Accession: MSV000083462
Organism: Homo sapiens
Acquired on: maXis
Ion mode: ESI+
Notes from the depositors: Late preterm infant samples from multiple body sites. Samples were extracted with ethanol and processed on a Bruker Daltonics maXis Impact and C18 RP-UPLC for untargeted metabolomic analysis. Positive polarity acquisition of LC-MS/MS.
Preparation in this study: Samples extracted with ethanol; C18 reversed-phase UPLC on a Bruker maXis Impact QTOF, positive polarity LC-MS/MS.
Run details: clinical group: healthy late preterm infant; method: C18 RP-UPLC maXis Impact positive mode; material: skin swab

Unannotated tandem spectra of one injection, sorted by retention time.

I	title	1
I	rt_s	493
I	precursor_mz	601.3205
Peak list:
177.0318=3
179.0708=13
197.0806=2
259.0386=16
315.1017=39
316.1051=5
371.1288=2
397.1086=2
443.1880=4
445.2011=2
471.1838=9
472.1862=2
489.1928=2
499.2519=12
500.2542=3
501.2674=4
527.2459=17
528.2505=4
545.2570=18
546.2615=5
601.3212=100

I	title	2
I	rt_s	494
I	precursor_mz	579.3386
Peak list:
152.9971=7
162.9817=8
180.9927=48
199.0039=10
216.9921=6
219.0092=8
235.0035=37
237.0559=9
244.9889=20
262.9995=100
264.0023=10
291.0674=5
293.1204=4
319.0620=14
337.0762=4
375.1289=5
393.1377=7
449.2003=8

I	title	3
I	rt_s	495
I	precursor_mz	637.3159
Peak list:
147.1201=5
337.0297=21
393.0929=30
394.0948=5
469.1241=5
525.1890=27
526.1910=8
581.2515=100
582.2525=32
583.2590=8
637.3141=43

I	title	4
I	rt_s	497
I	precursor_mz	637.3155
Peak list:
147.1196=7
239.0498=5
337.0300=27
393.0924=35
394.0960=6
469.1262=6
525.1892=29
526.1918=7
581.2523=100
582.2550=30
583.2583=7
637.3163=36

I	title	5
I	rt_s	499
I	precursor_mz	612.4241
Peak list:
269.1403=3
315.1049=6
561.2534=4
609.3311=4
610.4143=3
612.4261=100

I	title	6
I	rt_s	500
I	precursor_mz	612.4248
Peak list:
117.0914=3
315.1078=3
317.1796=3
331.0986=3
609.3378=3
609.3818=3
609.4134=4
612.4221=100

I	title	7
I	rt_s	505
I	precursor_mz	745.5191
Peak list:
337.1117=4
743.4334=2
745.5160=100

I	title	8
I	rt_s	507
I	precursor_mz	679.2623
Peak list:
309.2838=8
337.1103=46
338.1151=10
365.1408=100
366.1456=20

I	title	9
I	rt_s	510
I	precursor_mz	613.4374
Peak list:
149.0632=2
427.3606=3
611.4162=33
611.9127=24
613.4377=100

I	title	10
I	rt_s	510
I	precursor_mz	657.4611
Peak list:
337.1126=5
338.1117=4
339.1119=4
657.4665=100

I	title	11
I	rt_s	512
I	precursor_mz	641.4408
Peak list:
325.2024=7
337.1125=7
639.3860=3
639.4440=3
641.4429=100

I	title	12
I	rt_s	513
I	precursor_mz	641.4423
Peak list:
117.0929=3
283.2667=3
325.2056=8
337.1083=5
638.4470=3
639.4047=4
639.4501=3
641.4436=100

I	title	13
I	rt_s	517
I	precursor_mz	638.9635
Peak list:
186.1264=44
325.1998=100
337.1072=90
389.2535=42
637.4457=73

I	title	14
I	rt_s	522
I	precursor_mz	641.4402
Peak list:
305.1620=7
325.2036=18
337.1077=13
639.4157=6
641.4386=100

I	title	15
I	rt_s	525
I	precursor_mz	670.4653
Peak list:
337.1059=3
365.1432=3
667.4041=5
667.5165=3
668.4138=3
668.5267=2
670.4644=100

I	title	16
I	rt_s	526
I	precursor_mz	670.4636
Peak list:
117.0923=1
365.1434=2
505.3296=1
667.4120=4
667.5186=3
668.4062=2
670.4638=100

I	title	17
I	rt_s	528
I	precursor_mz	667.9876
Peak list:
337.1095=74
365.1443=91
447.2967=100
563.3766=49
661.4606=53
665.4390=95

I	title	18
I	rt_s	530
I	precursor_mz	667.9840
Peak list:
117.0960=100
175.1332=71
337.1081=75
365.1352=72
389.2512=63
665.4310=98
665.4747=60

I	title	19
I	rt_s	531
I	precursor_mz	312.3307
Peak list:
88.0777=5
105.0137=6
105.0364=21
149.0609=49
312.3300=100

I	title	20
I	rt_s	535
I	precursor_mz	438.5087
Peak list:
109.1019=6
119.0896=3
121.1036=4
123.1190=6
135.1200=3
147.1200=7
149.0972=4
149.1324=4
177.1658=3
187.1497=4
189.1644=4
191.1819=4
215.1828=4
233.1913=3
235.1727=4
285.2242=4
287.2413=13
423.3626=4
438.5085=100

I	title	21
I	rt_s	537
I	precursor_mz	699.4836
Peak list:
117.0928=2
337.1075=3
447.2933=2
505.3363=2
621.4238=1
679.4576=1
699.4839=100

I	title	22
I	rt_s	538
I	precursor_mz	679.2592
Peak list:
337.1085=46
338.1124=11
365.1401=100
366.1443=22

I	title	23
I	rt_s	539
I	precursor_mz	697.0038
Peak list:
99.0827=64
313.2021=78
337.1047=89
365.1489=52
389.2533=74
447.2994=58
505.3360=80
621.4337=58
695.4793=100

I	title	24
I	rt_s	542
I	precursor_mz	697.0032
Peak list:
117.0924=49
157.1034=27
175.1336=24
337.1061=33
384.3348=100
401.3594=47
447.2925=25
505.3476=24
693.4659=33
694.4600=27
695.4897=25

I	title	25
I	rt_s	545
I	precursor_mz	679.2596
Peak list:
117.0918=5
337.1091=52
338.1131=10
365.1400=100
366.1430=22
645.6354=6
677.4496=5

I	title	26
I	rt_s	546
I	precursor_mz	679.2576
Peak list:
337.1070=48
338.1122=11
364.3582=6
365.1399=100
366.1436=23
381.3881=18
645.6333=24
646.6392=7
677.4522=7

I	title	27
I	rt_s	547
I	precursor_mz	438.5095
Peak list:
438.5077=100

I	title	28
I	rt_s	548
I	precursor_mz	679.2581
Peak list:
337.1083=40
338.1128=11
365.1401=100
366.1429=18
381.3891=15
645.6339=13
646.6408=4
677.4588=6

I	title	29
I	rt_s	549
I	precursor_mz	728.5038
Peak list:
233.1740=1
447.3015=2
563.3794=1
725.5013=8
725.8374=10
725.9783=1
726.1727=12
726.4950=3
726.8406=2
728.5048=100

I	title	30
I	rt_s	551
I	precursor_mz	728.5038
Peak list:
117.0945=1
157.1091=1
175.1295=1
186.1261=2
331.2131=1
337.1138=1
447.2926=1
679.4669=1
725.5074=5
725.8370=6
726.1689=5
726.5185=3
726.8378=2
728.5048=100

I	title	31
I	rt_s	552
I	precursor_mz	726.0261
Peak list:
117.0930=56
157.1017=41
175.1331=74
233.1744=61
331.2083=41
337.1027=77
389.2510=76
447.3021=98
505.3394=54
563.3795=43
621.4169=40
723.3979=100
723.5917=41
724.4142=77
724.4785=62

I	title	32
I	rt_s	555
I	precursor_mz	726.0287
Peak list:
117.0937=52
186.1276=46
337.1055=100
389.2553=44
409.2777=30
447.3028=51
505.3428=79
563.3848=61
621.4289=33
667.3254=31
679.4570=38
723.4171=60
724.4803=31

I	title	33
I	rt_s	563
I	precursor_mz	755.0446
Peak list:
117.0918=57
157.1082=61
175.1349=100
186.1289=53
233.1752=78
313.1989=43
331.2122=49
337.1082=53
389.2545=38
447.3020=94
505.3423=53
563.3860=58
621.4280=45
679.4574=40
737.5151=42

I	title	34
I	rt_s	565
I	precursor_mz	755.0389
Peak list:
157.1040=54
175.1369=68
186.1242=49
215.1443=39
233.1716=35
313.2018=34
337.1097=48
371.2465=35
389.2553=88
447.2970=100
505.3303=48
561.3582=34
563.3748=54
564.3856=36
621.4319=63
679.4619=68
737.5132=65
738.5119=35

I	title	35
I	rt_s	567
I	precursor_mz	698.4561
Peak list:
87.0453=5
337.1036=7
384.3135=5
401.3598=6
665.6018=5
675.4548=5
698.4565=100

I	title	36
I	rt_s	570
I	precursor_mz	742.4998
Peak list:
99.0817=7
115.0736=14
117.0910=12
185.1167=5
291.2179=7
387.2427=10
389.2542=11
447.2927=11
503.3213=7
505.3364=7
563.3896=10
564.3773=6
621.4194=8
679.4663=12
719.4979=6
737.5131=8
742.5015=100

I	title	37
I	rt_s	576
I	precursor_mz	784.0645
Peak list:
99.0814=54
117.0940=84
157.1049=61
157.1255=77
175.1336=56
186.1250=42
273.1906=47
337.1144=41
389.2496=54
447.2967=77
505.3352=66
563.3862=94
621.4189=100
679.4299=43
784.0625=52

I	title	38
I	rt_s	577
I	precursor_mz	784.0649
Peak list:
115.0768=29
117.0904=85
175.1336=82
331.2086=43
337.1062=49
389.2544=89
447.2976=81
503.3225=32
505.3375=100
563.3784=54
564.3837=38
621.4338=47
679.4593=73
680.4799=36
737.5140=46

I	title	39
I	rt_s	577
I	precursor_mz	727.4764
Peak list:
108.0872=7
115.0782=5
447.2935=5
704.4757=5
704.9717=9
725.5037=25
725.8395=26
727.4778=100

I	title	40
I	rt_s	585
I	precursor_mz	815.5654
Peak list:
117.0930=2
157.1218=1
233.1774=1
337.1098=3
389.2630=2
447.2962=2
505.3347=1
621.4256=1
679.4695=2
795.5558=1
815.5673=100

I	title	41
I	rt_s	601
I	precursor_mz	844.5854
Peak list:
233.1784=2
337.1020=2
389.2646=2
505.3390=2
621.4282=2
737.5082=2
844.5854=100

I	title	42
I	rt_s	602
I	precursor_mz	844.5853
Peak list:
117.0924=2
157.1045=2
337.1062=5
447.2936=2
505.3470=2
563.3878=2
844.5875=100

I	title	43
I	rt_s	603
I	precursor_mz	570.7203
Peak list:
155.0804=5
232.1124=7
570.7205=100

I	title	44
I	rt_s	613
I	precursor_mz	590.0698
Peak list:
155.0797=2
174.0742=3
203.0929=4
232.1177=2
261.1379=4
559.0217=2
590.0692=100

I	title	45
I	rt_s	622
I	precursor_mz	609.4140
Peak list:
203.0970=4
609.4144=100

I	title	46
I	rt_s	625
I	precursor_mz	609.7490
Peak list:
174.0681=2
203.0962=2
249.0664=2
331.2126=2
389.2541=2
409.2676=3
438.2964=2
447.2992=2
505.3419=2
563.3683=2
609.7504=100

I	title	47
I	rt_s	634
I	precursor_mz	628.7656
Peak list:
215.1439=4
286.8869=6
438.2955=5
447.2989=5
495.3366=4
625.3792=3
626.0233=4
628.7628=100

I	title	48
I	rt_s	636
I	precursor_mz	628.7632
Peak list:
117.0910=3
174.0710=2
203.0908=2
232.1127=2
262.1384=2
286.8861=3
313.1954=2
342.2201=2
409.2831=2
438.2894=4
467.3112=3
496.3354=2
505.3436=2
563.3760=3
625.0458=2
626.0386=2
628.7606=100

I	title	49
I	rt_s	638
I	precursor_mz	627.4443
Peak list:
438.2918=6
447.2951=4
505.3430=5
542.0080=8
624.0365=100
625.0389=17

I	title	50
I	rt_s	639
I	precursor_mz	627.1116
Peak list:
505.3398=5
542.0169=9
560.0203=5
621.4302=4
623.0359=9
624.0367=100
625.0380=14

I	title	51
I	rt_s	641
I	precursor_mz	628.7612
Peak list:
117.0910=2
155.0801=1
174.0733=3
175.1387=2
203.0950=4
232.1138=3
262.1342=1
380.2448=1
389.2531=3
408.2627=1
409.2635=2
438.2905=2
439.2961=1
447.2962=4
467.8105=1
505.3382=2
563.3823=2
621.4274=2
622.4173=2
625.0341=1
626.0447=1
628.7632=100

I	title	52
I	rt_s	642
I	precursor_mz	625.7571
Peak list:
477.9916=7
540.0078=15
541.0102=8
558.0179=5
622.0320=87
623.0350=100
624.0370=18

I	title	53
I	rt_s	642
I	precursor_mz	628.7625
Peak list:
117.0905=2
155.0798=2
174.0735=3
186.1274=2
203.0927=2
204.0955=2
232.1115=2
233.1166=2
286.8920=1
313.2018=1
351.2323=2
371.2406=2
380.2450=2
389.2454=2
409.2798=2
447.2971=2
505.3336=1
525.3519=1
563.3737=2
583.3939=1
621.4188=2
628.7618=100

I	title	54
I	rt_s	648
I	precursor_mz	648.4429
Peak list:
174.0709=5
209.0336=3
331.2092=3
337.1065=52
338.1108=5
389.2524=5
409.2683=5
447.3006=6
648.4461=100

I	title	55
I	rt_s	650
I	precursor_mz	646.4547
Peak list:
117.0940=20
174.0730=23
290.1568=21
313.2024=24
331.2005=17
337.1057=100
351.2383=23
371.2429=24
380.2462=37
389.2509=32
409.2732=35
410.2698=16
429.2763=24
438.2840=24
438.7982=17
447.2928=30
467.3080=18
505.3381=31
583.8960=16
621.4182=32

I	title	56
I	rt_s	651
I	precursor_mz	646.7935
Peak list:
174.0754=12
175.1373=19
186.1265=19
232.1119=29
233.1712=12
331.2122=19
337.1064=100
342.2169=12
351.2243=13
380.2417=15
380.7415=17
389.2543=17
409.2697=23
438.2917=21
438.7899=20
447.2955=25
467.3077=15
505.3388=19
525.3461=21
554.3813=13
563.3798=12
621.4196=13

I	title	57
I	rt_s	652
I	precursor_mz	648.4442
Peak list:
117.0926=2
157.1212=2
175.0704=2
175.1319=2
203.0985=2
232.1161=2
261.1415=2
313.1997=2
337.1064=21
338.1068=3
380.2452=3
389.2538=3
409.2640=2
409.7706=2
438.2906=4
447.2953=3
467.3072=3
496.3315=2
505.3354=3
563.3792=3
621.4227=3
648.4431=100

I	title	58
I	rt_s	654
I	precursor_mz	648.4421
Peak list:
117.0912=2
174.0708=1
232.1169=2
261.1372=2
313.1997=1
331.2079=2
337.1064=13
338.1138=2
351.2273=2
389.2539=4
409.2686=2
409.7662=2
438.2913=4
438.7907=2
447.2940=4
467.3130=4
496.3273=2
505.3336=2
563.3822=3
621.4177=3
622.4249=2
648.4432=100

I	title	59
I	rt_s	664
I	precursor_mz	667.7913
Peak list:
99.0798=3
117.0905=6
175.1329=3
313.1991=3
351.2227=3
380.2543=3
389.2507=4
409.2731=4
438.2813=3
447.2941=5
467.3081=4
496.3329=5
505.3401=4
525.3503=3
554.3729=3
563.3840=4
621.4183=4
665.9545=3
667.7900=100

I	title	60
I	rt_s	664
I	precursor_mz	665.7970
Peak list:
117.0935=63
175.1373=55
215.1471=40
273.1873=45
342.2177=73
371.2401=85
380.2448=55
380.7538=39
389.2569=87
390.2581=41
409.2663=94
438.2914=92
438.8022=43
447.2933=98
467.3139=44
496.3359=40
496.8364=40
505.3341=100
563.3697=48
621.4271=87

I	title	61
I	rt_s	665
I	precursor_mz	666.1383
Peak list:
117.0936=29
183.0793=42
233.1752=31
244.1664=27
351.2287=27
371.2418=44
380.2407=42
389.2540=43
400.2632=26
409.2681=37
409.7667=47
438.2909=84
447.2951=46
448.2968=32
467.3139=100
496.8339=24
505.3363=43
506.3428=37
554.3696=31
561.3645=28
603.4210=27
621.4210=48

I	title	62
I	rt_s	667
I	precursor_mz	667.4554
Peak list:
157.1209=2
175.1340=3
313.1992=2
371.2401=4
380.2506=5
380.7498=2
389.2510=3
409.2666=5
409.7710=3
438.2928=4
447.2941=8
448.2959=3
467.3077=4
467.8195=3
496.3327=5
496.8303=2
505.3406=6
525.3589=2
563.3774=4
621.4048=3
622.4233=4
667.4556=100

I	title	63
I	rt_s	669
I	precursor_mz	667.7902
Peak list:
117.0905=3
175.1342=3
186.1258=4
322.2081=2
331.2097=2
351.2236=2
380.2469=3
389.2545=3
409.2692=5
438.2881=4
438.7919=2
447.2920=5
467.3083=4
467.8148=3
496.3326=2
505.3392=3
525.3523=2
554.3693=2
563.3811=3
564.3929=2
621.4217=4
667.7924=100
